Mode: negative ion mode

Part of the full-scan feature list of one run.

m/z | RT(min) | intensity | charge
215.872 | 18.00 | 2.2e1 | -
260.873 | 18.00 | 3.5e1 | -
436.735 | 18.00 | 3.0e1 | -
278.859 | 18.00 | 2.4e1 | -
919.502 | 18.00 | 1.9e1 | -
638.657 | 18.01 | 5.4e1 | -
332.807 | 18.01 | 3.3e1 | -
482.787 | 18.01 | 2.8e1 | -
753.573 | 18.01 | 2.5e1 | -
330.809 | 18.01 | 2.1e1 | -
568.715 | 18.02 | 6.4e1 | -
408.795 | 18.02 | 5.7e1 | 1
335.804 | 18.02 | 4.3e1 | -
498.742 | 18.02 | 3.8e1 | -
347.800 | 18.02 | 3.0e1 | -
685.649 | 18.02 | 2.9e1 | -
376.805 | 18.02 | 2.9e1 | -
655.644 | 18.02 | 2.6e1 | -
146.890 | 18.02 | 2.3e1 | -
145.880 | 18.02 | 1.9e1 | -
858.543 | 18.02 | 1.9e1 | -
484.805 | 18.02 | 1.7e1 | -
849.559 | 18.02 | 1.4e1 | -
348.806 | 18.02 | 1.4e1 | -
379.799 | 18.03 | 4.9e1 | -
435.722 | 18.03 | 4.5e1 | -
650.649 | 18.03 | 2.6e1 | 1
802.583 | 18.03 | 2.3e1 | -
657.687 | 18.03 | 1.8e1 | -
759.580 | 18.05 | 5.1e1 | -
305.870 | 18.05 | 3.0e1 | -
261.883 | 18.05 | 2.5e1 | -
578.707 | 18.05 | 1.9e1 | -
395.780 | 18.05 | 1.8e1 | -
259.873 | 18.05 | 1.6e1 | -
605.676 | 18.05 | 2.5e1 | -
722.584 | 18.05 | 2.3e1 | -
817.580 | 18.05 | 2.2e1 | -
683.637 | 18.06 | 3.7e1 | -
172.876 | 18.06 | 2.7e1 | -
